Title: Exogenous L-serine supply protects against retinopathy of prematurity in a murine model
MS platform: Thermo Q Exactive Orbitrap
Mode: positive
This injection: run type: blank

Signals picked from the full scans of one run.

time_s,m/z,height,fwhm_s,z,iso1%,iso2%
304,152.0701,1.1e4,82,-,-,-
304,275.1590,7.9e3,49,-,-,-
305,276.9830,8.9e3,24,-,-,-
305,235.1684,8.7e3,350,-,-,-
305,172.1690,8.1e3,167,-,-,-
305,225.1953,7.2e3,61,-,-,-
305,220.9899,6.4e3,33,-,-,-
305,151.1113,6.4e3,20,-,-,-
305,164.1357,6.1e3,20,-,-,-
306,121.0315,8.2e3,7,-,-,-
306,279.2308,7.1e3,36,-,-,-
306,200.0730,6.4e3,61,-,-,-
306,412.8887,6.2e3,50,-,-,-
308,128.0817,3.9e4,5,-,-,-
308,156.0763,2.9e4,7,-,-,-
308,117.0659,2.8e4,4,-,-,-
308,167.0922,2.4e4,7,-,-,-
308,179.0921,2.1e4,8,-,-,-
308,124.0504,2.0e4,5,-,-,-
308,126.1024,1.7e4,4,-,-,-
308,139.0975,1.6e4,7,-,-,-
308,169.0966,9.5e3,64,-,-,-
308,116.0818,9.1e3,39,-,-,-
308,225.0974,7.7e3,29,-,-,-
308,150.0770,7.4e3,25,-,-,-
308,120.0556,7.4e3,8,-,-,-
309,231.0463,9.1e3,52,-,-,-
309,345.0964,7.4e3,23,-,-,-
309,240.9973,6.5e3,44,-,-,-
309,160.0963,6.2e3,61,-,-,-
310,391.2829,9.3e3,297,-,-,-
310,182.1170,6.6e3,7,-,-,-
310,193.1428,6.4e3,20,-,-,-
310,174.1119,6.3e3,5,-,-,-
312,144.9272,7.4e3,64,-,-,-
312,211.0969,6.7e3,11,-,-,-
312,73.0653,6.2e3,29,-,-,-
312,680.4781,6.0e3,35,-,-,-
313,128.9533,1.2e4,33,-,-,-
313,279.0107,9.9e3,35,-,-,-
313,385.1771,8.6e3,283,-,-,-
313,474.8923,8.4e3,105,-,-,-
313,283.0441,6.4e3,33,-,-,-
313,311.2610,6.0e3,16,-,-,-
315,285.2970,2.8e4,499,-,-,-
315,273.0390,8.4e3,101,-,-,-
315,258.9747,8.0e3,82,-,-,-
315,184.0598,6.9e3,21,-,-,-
315,129.0544,6.5e3,68,-,-,-
315,309.2261,6.3e3,11,-,-,-
316,179.0631,9.1e3,510,-,-,-
316,244.1898,7.9e3,123,-,-,-
317,163.1225,6.8e3,26,-,-,-
317,132.0653,6.1e3,10,-,-,-
319,144.9505,3.6e4,32,-,-,-
319,145.0142,3.0e4,10,-,-,-
319,234.9110,6.4e3,15,-,-,-
319,314.2678,6.1e3,28,-,-,-
320,234.9173,2.7e4,302,-,-,-
320,235.1181,1.3e4,19,-,-,-
320,120.0556,7.2e3,11,-,-,-
321,249.1839,9.5e3,321,-,-,-
323,122.0600,6.1e3,24,-,-,-
323,187.1434,6.1e3,32,-,-,-
324,145.0132,3.7e4,48,-,-,-
324,146.9483,1.3e4,9,-,-,-
324,473.3192,1.1e4,39,-,-,-
324,224.9466,7.9e3,15,-,-,-
324,251.0457,6.9e3,14,-,-,-
325,140.1431,2.0e4,20,-,-,-
325,97.0651,1.1e4,76,-,-,-
325,204.0136,9.5e3,206,-,-,-
325,174.1119,6.5e3,7,-,-,-
327,199.9845,1.0e4,24,-,-,-
327,107.0857,9.2e3,61,-,-,-
327,156.9613,7.5e3,53,-,-,-
328,249.0235,3.1e4,141,-,-,-
328,312.8812,1.3e4,20,-,-,-
328,139.9143,1.3e4,15,-,-,-
328,184.0024,1.2e4,13,-,-,-
328,250.0853,1.1e4,121,-,-,-
328,292.0731,1.0e4,45,-,-,-
328,191.0727,1.0e4,157,-,-,-
328,208.9175,8.1e3,11,-,-,-
328,167.0365,6.1e3,14,-,-,-
330,190.0603,4.1e4,314,-,-,-
330,127.0559,3.8e4,28,-,-,-
330,145.0141,3.2e4,7,-,-,-
330,123.9406,2.0e4,16,-,-,-
330,200.9329,1.8e4,15,-,-,-
330,191.0538,1.8e4,409,-,-,-
330,307.9182,1.7e4,12,-,-,-
330,157.1694,1.5e4,86,-,-,-
330,282.1900,1.3e4,20,-,-,-
330,489.8351,1.1e4,11,-,-,-
330,121.0315,9.6e3,45,-,-,-
330,320.2420,9.5e3,116,-,-,-
330,111.0805,9.4e3,128,-,-,-
330,292.1199,9.2e3,129,-,-,-
330,159.0466,7.8e3,65,-,-,-
